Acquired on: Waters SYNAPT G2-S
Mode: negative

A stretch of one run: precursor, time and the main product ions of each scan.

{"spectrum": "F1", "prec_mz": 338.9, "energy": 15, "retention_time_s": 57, "mz_array": [339.2, 183.0, 119.0, 206.8, 184.0, 146.9, 107.9, 184.0, 157.9, 185.0, 263.7, 80.0, 96.6, 102.9, 148.9, 198.0, 207.8, 250.8, 320.7, 148.9, 303.8, 97.0], "intensity_array": [100, 52, 8, 7, 7, 6, 6, 5, 5, 5, 5, 4, 4, 4, 4, 4, 4, 3, 3, 3, 3, 3]}

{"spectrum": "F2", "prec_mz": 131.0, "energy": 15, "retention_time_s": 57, "mz_array": [65.4, 79.7, 96.4], "intensity_array": [100, 84, 68]}

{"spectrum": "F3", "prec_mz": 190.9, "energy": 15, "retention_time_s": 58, "mz_array": [148.9, 150.9, 159.9, 181.2, 62.2, 175.0, 132.9, 161.1, 190.9, 127.9, 140.2, 152.5, 62.5, 117.8, 145.9, 175.4, 100.9, 61.3, 125.7], "intensity_array": [100, 90, 86, 64, 56, 50, 44, 40, 39, 33, 30, 30, 27, 27, 26, 26, 25, 24, 23]}

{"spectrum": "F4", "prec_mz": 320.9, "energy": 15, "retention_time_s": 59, "mz_array": [131.0, 103.0, 183.0, 175.0, 175.0, 119.1, 142.9, 188.0, 147.0, 146.9, 188.9, 87.0, 216.0, 62.6, 321.2, 155.1, 125.4, 157.9, 169.9, 200.8, 128.1, 222.9], "intensity_array": [100, 37, 31, 29, 24, 22, 20, 20, 16, 16, 16, 14, 14, 13, 13, 13, 12, 12, 12, 11, 11, 11]}

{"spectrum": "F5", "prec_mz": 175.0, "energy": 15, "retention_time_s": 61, "mz_array": [115.9, 103.1, 115.5, 63.6, 87.0, 125.5, 114.4, 106.3, 149.5, 63.8, 165.1, 110.3, 88.4, 108.4, 101.8, 120.3, 131.0, 146.3, 101.1, 134.2, 80.1, 98.0], "intensity_array": [100, 88, 65, 52, 36, 31, 29, 27, 26, 26, 24, 23, 22, 22, 21, 21, 21, 20, 19, 19, 18, 17]}

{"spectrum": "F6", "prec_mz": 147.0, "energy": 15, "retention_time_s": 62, "mz_array": [53.9, 108.6, 59.5, 78.3, 54.4, 55.3], "intensity_array": [100, 75, 44, 41, 36, 36]}

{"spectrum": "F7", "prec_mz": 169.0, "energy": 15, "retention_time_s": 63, "mz_array": [104.9, 130.7, 150.3], "intensity_array": [100, 100, 93]}

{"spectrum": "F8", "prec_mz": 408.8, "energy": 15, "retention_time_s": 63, "mz_array": [206.9, 250.8, 153.0, 132.9, 242.9, 294.8, 224.8, 286.5, 153.0, 277.5, 304.4, 269.3, 201.9, 188.9, 205.9, 327.1, 97.0, 234.8, 247.9, 298.9, 234.8, 284.8], "intensity_array": [100, 75, 50, 37, 30, 24, 23, 23, 21, 19, 19, 18, 16, 15, 15, 15, 14, 13, 13, 13, 13, 12]}

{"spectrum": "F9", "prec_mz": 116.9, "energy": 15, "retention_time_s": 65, "mz_array": [99.9, 116.9, 96.7, 112.7, 101.8, 114.0, 99.0, 71.3, 56.7, 52.8, 101.9, 52.9, 100.2, 87.9, 70.4, 72.2, 88.3, 99.9, 113.4, 55.9, 63.0, 102.7], "intensity_array": [100, 98, 63, 63, 44, 42, 41, 40, 39, 38, 38, 36, 36, 36, 35, 33, 33, 31, 31, 30, 28, 28]}

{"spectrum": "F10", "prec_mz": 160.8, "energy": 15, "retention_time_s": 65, "mz_array": [160.8, 142.5, 120.9, 117.4, 155.9, 160.9, 142.9, 115.7, 137.0, 145.9, 143.9, 146.2], "intensity_array": [100, 17, 9, 8, 7, 7, 6, 5, 5, 5, 5, 5]}

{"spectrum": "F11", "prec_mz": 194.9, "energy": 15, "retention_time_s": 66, "mz_array": [160.8, 162.8, 158.8], "intensity_array": [100, 70, 3]}

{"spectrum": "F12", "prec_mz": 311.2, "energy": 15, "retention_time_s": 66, "mz_array": [311.2, 183.0, 185.0, 164.8, 119.1, 227.1, 221.9, 276.8, 168.9, 175.0, 206.0, 180.9, 230.8, 184.9, 185.9, 183.4, 211.0, 79.4, 214.9, 79.0, 162.8, 116.9], "intensity_array": [100, 52, 12, 12, 10, 8, 7, 7, 6, 5, 5, 5, 5, 5, 4, 4, 4, 3, 3, 3, 3, 3]}

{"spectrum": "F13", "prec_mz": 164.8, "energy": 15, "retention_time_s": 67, "mz_array": [164.8, 147.9, 148.9, 165.0, 164.8, 136.9, 129.9, 132.9, 122.9, 94.1, 155.1], "intensity_array": [100, 59, 56, 46, 33, 32, 30, 29, 24, 20, 18]}

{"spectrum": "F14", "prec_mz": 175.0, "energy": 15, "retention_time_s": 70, "mz_array": [147.0, 131.0, 132.2, 103.0, 138.9, 134.9, 59.2, 119.0, 160.0, 131.9, 78.7, 87.0], "intensity_array": [100, 69, 57, 48, 34, 31, 30, 29, 29, 28, 23, 23]}

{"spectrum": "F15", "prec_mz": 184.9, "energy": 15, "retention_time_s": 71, "mz_array": [148.9, 147.9, 76.9, 156.9, 168.9, 107.1, 168.9, 166.9, 107.2, 160.9], "intensity_array": [100, 64, 34, 28, 21, 21, 20, 14, 13, 13]}

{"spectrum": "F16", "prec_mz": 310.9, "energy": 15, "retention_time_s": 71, "mz_array": [311.2, 183.0, 175.0, 131.0, 206.8, 184.0, 248.2, 148.9, 208.0, 174.9, 250.8, 170.0, 119.1, 225.9, 151.9, 211.9, 245.6, 187.2, 69.2, 171.1, 94.0, 132.9], "intensity_array": [100, 76, 15, 10, 8, 8, 8, 7, 6, 6, 6, 5, 5, 5, 4, 4, 4, 4, 4, 4, 4, 3]}

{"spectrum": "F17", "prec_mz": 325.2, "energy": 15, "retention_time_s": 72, "mz_array": [325.2, 183.0, 184.0, 184.0, 102.9, 103.0, 219.3, 234.9, 119.1, 226.9, 146.9, 281.1, 200.9, 147.0, 288.8, 64.4, 310.8, 226.0, 164.9, 151.3, 236.9, 197.0], "intensity_array": [100, 72, 11, 10, 8, 7, 5, 5, 5, 4, 4, 3, 3, 3, 3, 3, 3, 2, 2, 2, 2, 2]}

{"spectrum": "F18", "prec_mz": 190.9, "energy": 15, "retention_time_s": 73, "mz_array": [66.7, 122.2, 80.7, 131.9, 156.8, 68.1, 102.9, 132.9, 97.3, 187.4, 132.4, 103.2, 190.7, 121.5, 159.9, 103.1, 149.3, 78.7, 101.6, 188.2, 143.3, 61.0], "intensity_array": [100, 84, 63, 57, 54, 52, 50, 50, 48, 48, 43, 41, 41, 39, 39, 32, 32, 31, 31, 31, 31, 31]}

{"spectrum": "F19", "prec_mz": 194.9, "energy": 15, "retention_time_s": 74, "mz_array": [132.4, 150.9, 132.9, 76.0, 62.2, 77.0, 148.9, 180.0, 148.9, 131.9, 182.0, 90.8, 51.1, 146.3, 153.9, 153.0], "intensity_array": [100, 80, 76, 58, 56, 47, 45, 41, 39, 38, 27, 27, 25, 24, 24, 21]}

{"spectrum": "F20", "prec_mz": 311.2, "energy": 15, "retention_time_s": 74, "mz_array": [311.2, 183.0, 311.0, 184.0, 131.0, 185.0, 175.0, 250.8, 197.0, 119.1, 228.9, 91.0, 148.9, 225.1, 190.9, 120.1, 294.8, 262.0, 80.0, 265.0, 158.9, 178.9], "intensity_array": [100, 69, 17, 13, 12, 10, 7, 7, 6, 5, 5, 4, 4, 4, 4, 4, 4, 4, 3, 3, 3, 3]}

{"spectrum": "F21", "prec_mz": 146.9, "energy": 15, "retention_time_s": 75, "mz_array": [69.6, 55.0, 91.1], "intensity_array": [100, 61, 61]}

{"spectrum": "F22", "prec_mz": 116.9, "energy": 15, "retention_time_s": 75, "mz_array": [99.9, 116.9, 116.9, 82.4], "intensity_array": [100, 67, 53, 34]}

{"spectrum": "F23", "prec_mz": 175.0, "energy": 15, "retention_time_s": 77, "mz_array": [87.0, 131.1, 65.3, 130.9, 169.1, 103.0], "intensity_array": [100, 30, 25, 25, 25, 15]}

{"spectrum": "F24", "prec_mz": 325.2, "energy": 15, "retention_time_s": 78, "mz_array": [325.2, 183.0, 102.9, 184.0, 185.0, 119.1, 146.9, 211.0, 149.9, 104.0, 211.0, 197.0, 230.4, 234.9, 248.8, 239.1, 191.2, 232.8, 137.5, 189.9, 186.0, 149.9], "intensity_array": [100, 46, 9, 6, 5, 5, 4, 3, 3, 3, 3, 3, 2, 2, 2, 2, 2, 2, 2, 2, 2, 2]}

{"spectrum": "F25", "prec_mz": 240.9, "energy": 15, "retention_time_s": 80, "mz_array": [150.9, 132.9, 148.9, 131.0, 151.9, 77.0, 149.9, 77.0, 207.9, 147.9, 75.6, 85.8, 131.9, 212.9, 207.9, 208.9, 195.9, 240.9, 225.9, 167.3, 175.3, 152.3], "intensity_array": [100, 96, 43, 14, 9, 8, 7, 7, 6, 6, 6, 5, 5, 5, 4, 4, 4, 4, 4, 3, 3, 3]}

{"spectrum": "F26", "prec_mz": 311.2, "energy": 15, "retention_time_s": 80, "mz_array": [311.2, 183.0, 119.1, 184.0, 175.0, 197.0, 206.9, 185.0, 239.1, 267.1, 152.9, 131.0, 52.7, 184.4, 264.7, 232.0, 292.9, 152.9, 197.0, 265.8, 225.1, 211.0], "intensity_array": [100, 75, 14, 12, 11, 8, 6, 6, 6, 6, 4, 4, 4, 4, 4, 4, 4, 3, 3, 3, 3, 3]}

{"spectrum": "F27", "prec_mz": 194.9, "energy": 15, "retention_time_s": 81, "mz_array": [152.9, 93.2, 80.5, 158.7, 68.0, 72.0, 149.9, 152.9, 145.7, 112.6, 134.9, 82.9, 185.3, 67.5, 132.9, 150.9, 50.3, 100.1, 120.6, 125.3, 129.4, 120.1], "intensity_array": [100, 56, 29, 29, 25, 24, 23, 23, 23, 22, 22, 22, 20, 19, 19, 17, 16, 16, 15, 15, 15, 15]}

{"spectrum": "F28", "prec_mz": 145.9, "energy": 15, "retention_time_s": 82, "mz_array": [119.0], "intensity_array": [100]}

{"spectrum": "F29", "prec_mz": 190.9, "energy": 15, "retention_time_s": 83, "mz_array": [101.9, 150.9, 101.9, 102.9, 64.5, 143.9, 99.9, 102.0, 150.9, 128.9, 150.9, 161.9, 172.9, 102.9], "intensity_array": [100, 96, 71, 58, 55, 53, 51, 47, 46, 45, 41, 40, 40, 35]}

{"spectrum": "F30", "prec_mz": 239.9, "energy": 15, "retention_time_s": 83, "mz_array": [150.9, 132.9, 148.9, 194.9, 77.0, 150.0, 147.9, 182.0, 149.9, 194.9, 151.3, 131.0, 203.8, 160.0, 130.9, 151.9, 225.9, 162.9, 149.2, 133.2, 222.9, 151.9], "intensity_array": [100, 50, 30, 9, 9, 6, 5, 5, 5, 5, 5, 4, 4, 4, 4, 4, 4, 4, 3, 3, 3, 3]}

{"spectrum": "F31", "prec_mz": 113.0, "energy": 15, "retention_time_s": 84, "mz_array": [99.9], "intensity_array": [100]}

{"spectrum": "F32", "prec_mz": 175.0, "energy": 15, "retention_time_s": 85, "mz_array": [130.6, 159.9, 159.9, 51.8, 131.0, 106.7, 116.9, 119.0, 61.2, 136.0, 103.0, 135.1, 51.5, 135.2, 89.7, 145.7, 156.9, 84.9, 53.9, 79.8, 148.1, 73.8], "intensity_array": [100, 78, 69, 63, 59, 53, 53, 53, 50, 47, 46, 46, 45, 41, 38, 38, 36, 35, 33, 33, 31, 29]}

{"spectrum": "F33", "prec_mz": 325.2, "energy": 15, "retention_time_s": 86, "mz_array": [325.2, 183.0, 102.9, 119.1, 196.0, 146.9, 225.1, 185.0, 197.0, 184.0, 185.0, 302.0, 164.8, 178.7, 291.9, 325.0, 234.9, 292.8, 239.9, 200.0, 211.0, 262.2], "intensity_array": [100, 62, 10, 8, 5, 4, 3, 3, 3, 2, 2, 2, 2, 2, 2, 2, 2, 2, 2, 2, 2, 2]}

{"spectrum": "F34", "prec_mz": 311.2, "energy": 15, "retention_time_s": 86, "mz_array": [311.2, 183.0, 119.1, 184.0, 185.0, 197.0, 120.1, 175.0, 267.9, 275.8, 213.0, 151.9, 174.9, 185.0, 149.9, 159.9, 196.9, 207.8, 80.0, 200.8, 234.9, 153.9], "intensity_array": [100, 79, 10, 9, 7, 7, 4, 4, 4, 4, 4, 4, 4, 4, 4, 4, 3, 3, 3, 3, 3, 3]}

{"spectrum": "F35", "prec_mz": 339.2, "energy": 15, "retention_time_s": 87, "mz_array": [339.2, 183.0, 184.0, 229.9, 206.8, 185.0, 245.9, 119.0, 189.9, 197.0, 183.4, 294.8, 145.9, 203.8, 278.8, 303.8, 188.8, 339.4, 132.9, 239.1, 150.9, 281.1], "intensity_array": [100, 49, 9, 9, 8, 7, 6, 6, 4, 4, 4, 3, 3, 3, 3, 3, 3, 3, 3, 3, 3, 3]}

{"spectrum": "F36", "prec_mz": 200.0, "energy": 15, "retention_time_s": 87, "mz_array": [121.0, 166.9, 147.0, 120.1, 92.3, 119.0, 105.0, 165.9, 137.0, 77.2, 160.0, 180.9, 126.4, 166.9, 118.5, 139.1], "intensity_array": [100, 11, 10, 10, 9, 8, 8, 8, 7, 5, 5, 5, 5, 5, 4, 3]}

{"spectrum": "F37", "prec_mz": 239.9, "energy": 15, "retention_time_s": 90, "mz_array": [150.9, 132.9, 148.9, 120.0, 149.9, 130.9, 133.9, 147.9, 203.8, 149.1, 175.0, 130.9, 149.2, 181.8, 114.2, 88.0, 77.0, 130.5, 100.8, 103.0, 98.9, 214.3], "intensity_array": [100, 76, 51, 12, 12, 11, 11, 10, 9, 8, 8, 8, 8, 8, 7, 7, 7, 6, 6, 6, 6, 6]}

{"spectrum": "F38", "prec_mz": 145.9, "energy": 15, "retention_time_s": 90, "mz_array": [99.9], "intensity_array": [100]}

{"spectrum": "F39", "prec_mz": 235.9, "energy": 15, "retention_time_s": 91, "mz_array": [219.9, 101.9, 102.9, 143.9, 159.9, 198.9, 218.9, 193.1, 201.9, 129.9, 157.7, 103.0, 72.7, 162.9, 220.9, 145.9, 139.9, 148.9, 193.9], "intensity_array": [100, 81, 68, 53, 45, 29, 29, 25, 18, 17, 17, 16, 15, 14, 14, 14, 13, 13, 13]}

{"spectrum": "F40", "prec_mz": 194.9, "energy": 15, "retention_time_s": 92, "mz_array": [152.9, 132.9, 151.2, 159.9, 119.1, 117.0, 131.9, 132.9, 132.9, 149.9], "intensity_array": [100, 98, 93, 81, 72, 51, 44, 38, 31, 28]}

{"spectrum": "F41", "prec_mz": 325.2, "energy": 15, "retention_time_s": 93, "mz_array": [325.2, 183.0, 184.0, 102.9, 119.1, 161.4, 197.0, 174.9, 100.9, 207.8, 223.9, 225.1, 197.0, 185.0, 146.9, 102.9, 262.9, 226.6, 123.5, 216.3, 75.2, 189.1], "intensity_array": [100, 63, 12, 9, 6, 5, 4, 4, 3, 3, 3, 3, 3, 3, 3, 3, 3, 3, 2, 2, 2, 2]}

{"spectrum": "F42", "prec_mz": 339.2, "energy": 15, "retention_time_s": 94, "mz_array": [339.2, 183.0, 119.0, 212.1, 184.0, 185.0, 339.2, 271.9, 150.9, 197.0, 226.6, 323.8, 206.9, 276.3, 239.1, 286.8, 211.0, 149.1, 262.8, 149.9, 339.6, 113.0], "intensity_array": [100, 53, 5, 5, 5, 4, 4, 3, 3, 3, 3, 3, 3, 3, 3, 3, 3, 3, 3, 2, 2, 2]}

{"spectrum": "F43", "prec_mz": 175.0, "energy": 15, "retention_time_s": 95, "mz_array": [87.0, 159.9, 146.9, 130.9, 131.0, 70.8], "intensity_array": [100, 78, 43, 33, 31, 26]}

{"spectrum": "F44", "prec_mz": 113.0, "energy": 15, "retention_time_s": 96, "mz_array": [93.9, 94.1, 97.9, 93.9, 94.1], "intensity_array": [100, 62, 39, 27, 27]}

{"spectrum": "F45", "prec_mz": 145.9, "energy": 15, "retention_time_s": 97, "mz_array": [102.8, 111.1, 58.7, 55.0, 66.1, 94.1, 68.9, 137.3, 111.1, 82.6, 121.3, 78.4, 97.4, 83.6, 138.1, 55.9, 101.6, 103.5, 62.2, 56.3, 105.1], "intensity_array": [100, 76, 51, 48, 43, 42, 40, 34, 31, 30, 26, 25, 23, 22, 21, 20, 20, 18, 18, 17, 11]}

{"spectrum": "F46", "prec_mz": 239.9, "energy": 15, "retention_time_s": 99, "mz_array": [150.9, 132.9, 148.9, 77.0, 151.9, 224.9, 222.9, 151.9, 151.9, 133.9, 225.9, 149.9, 207.9, 222.8, 192.9, 190.8, 149.9, 216.6, 165.2, 194.9, 152.9, 224.9], "intensity_array": [100, 93, 31, 16, 14, 11, 8, 6, 6, 6, 6, 6, 5, 5, 4, 4, 4, 4, 4, 4, 3, 3]}

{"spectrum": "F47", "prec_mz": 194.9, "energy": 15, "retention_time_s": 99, "mz_array": [132.9, 118.7, 104.1, 118.7, 149.9, 152.9, 150.9, 118.9, 119.0, 119.0, 131.9, 134.9, 119.3, 178.9, 195.0, 77.0, 96.9, 147.9, 165.1, 118.6, 148.9, 133.9], "intensity_array": [100, 27, 23, 23, 21, 21, 20, 19, 15, 13, 13, 13, 12, 12, 11, 8, 7, 7, 7, 7, 7, 7]}

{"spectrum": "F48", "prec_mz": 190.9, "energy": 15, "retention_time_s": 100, "mz_array": [162.3, 132.9, 148.9, 162.9, 77.0, 145.9, 145.9, 100.9, 146.9, 161.9, 162.9], "intensity_array": [100, 92, 70, 49, 47, 39, 31, 23, 22, 20, 10]}

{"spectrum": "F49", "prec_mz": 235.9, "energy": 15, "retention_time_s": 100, "mz_array": [101.9, 220.9, 158.9, 159.9, 148.9, 218.9, 220.2, 143.9, 102.9, 166.9, 130.9, 181.4, 149.4, 147.9, 159.9, 103.0, 221.9, 145.9, 163.9, 146.9, 149.9, 147.9], "intensity_array": [100, 71, 42, 41, 40, 33, 31, 27, 26, 26, 25, 25, 24, 21, 20, 18, 17, 14, 14, 13, 13, 13]}

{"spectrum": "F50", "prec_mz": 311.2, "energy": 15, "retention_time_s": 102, "mz_array": [311.2, 183.0, 260.8, 184.0, 119.1, 148.9, 206.9, 185.0, 131.0, 306.1, 247.8, 239.1, 170.0, 120.1, 150.9, 89.4, 184.0, 142.5, 159.9, 253.1, 177.0, 265.8], "intensity_array": [100, 94, 20, 17, 15, 11, 11, 9, 7, 7, 6, 5, 5, 5, 5, 5, 4, 4, 4, 4, 4, 4]}

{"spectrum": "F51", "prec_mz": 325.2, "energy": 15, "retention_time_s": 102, "mz_array": [325.2, 183.0, 119.0, 149.9, 146.9, 184.0, 102.9, 151.9, 170.0, 221.0, 131.9, 225.1, 195.9, 80.0, 184.0, 167.9, 146.9, 61.4, 102.0, 289.5, 219.8, 290.8], "intensity_array": [100, 76, 7, 5, 5, 4, 4, 3, 3, 3, 3, 3, 2, 2, 2, 2, 2, 2, 2, 2, 2, 2]}

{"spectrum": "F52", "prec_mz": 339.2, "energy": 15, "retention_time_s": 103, "mz_array": [339.2, 183.0, 185.9, 186.6, 186.6, 186.3, 186.0, 186.2, 186.9, 186.7, 237.4, 187.0, 185.0, 187.3, 197.0, 186.3, 186.2, 213.7, 147.9, 148.9, 129.9, 185.9], "intensity_array": [100, 68, 36, 30, 21, 18, 16, 16, 15, 15, 13, 11, 6, 6, 5, 5, 5, 5, 4, 4, 4, 4]}

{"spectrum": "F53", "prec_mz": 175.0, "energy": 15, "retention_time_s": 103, "mz_array": [87.0, 105.0, 159.9], "intensity_array": [100, 63, 49]}

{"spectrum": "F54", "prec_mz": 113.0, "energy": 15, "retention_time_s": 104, "mz_array": [97.9, 99.9, 99.9], "intensity_array": [100, 91, 30]}

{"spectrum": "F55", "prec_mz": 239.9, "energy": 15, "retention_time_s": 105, "mz_array": [150.9, 132.9, 148.9, 215.6, 149.9, 149.9, 222.9, 221.8, 151.9, 161.9, 130.9, 77.0, 225.9, 137.1, 149.2, 79.4, 196.9, 140.0, 203.8, 151.2, 207.9, 146.9], "intensity_array": [100, 49, 43, 15, 10, 9, 9, 7, 7, 7, 7, 6, 6, 6, 6, 6, 6, 5, 5, 5, 5, 5]}

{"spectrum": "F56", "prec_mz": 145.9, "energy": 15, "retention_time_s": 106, "mz_array": [56.4, 72.3, 92.6, 55.0], "intensity_array": [100, 97, 83, 75]}

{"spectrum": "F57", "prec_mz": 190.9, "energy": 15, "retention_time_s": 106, "mz_array": [87.0, 132.9, 164.9, 164.9, 147.7, 100.9, 102.9, 146.9, 88.2], "intensity_array": [100, 86, 41, 36, 35, 30, 30, 25, 22]}

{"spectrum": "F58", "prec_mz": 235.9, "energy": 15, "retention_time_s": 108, "mz_array": [219.9, 130.9, 127.0, 148.9, 102.9, 160.2, 201.8, 149.9, 216.9, 151.2, 160.9, 190.9, 147.9, 143.0, 159.1, 101.9, 145.9, 50.1, 102.2, 77.0, 145.9, 74.9], "intensity_array": [100, 90, 83, 80, 77, 65, 57, 55, 52, 51, 48, 46, 43, 40, 40, 33, 33, 28, 24, 24, 24, 23]}

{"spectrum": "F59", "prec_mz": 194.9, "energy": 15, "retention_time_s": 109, "mz_array": [148.9, 149.9, 76.0, 149.9, 132.9, 132.9, 54.2, 104.9, 131.9, 77.0], "intensity_array": [100, 81, 41, 40, 39, 25, 23, 17, 15, 14]}

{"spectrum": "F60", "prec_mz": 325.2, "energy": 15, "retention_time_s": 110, "mz_array": [325.2, 183.0, 225.1, 175.0, 184.0, 286.3, 102.9, 184.0, 275.3, 119.0, 131.9, 190.9, 166.1, 236.7, 183.4, 268.6, 146.9, 197.0, 91.9, 221.2, 267.1, 302.0], "intensity_array": [100, 74, 5, 4, 4, 3, 3, 3, 3, 3, 3, 2, 2, 2, 2, 2, 2, 2, 2, 2, 2, 2]}
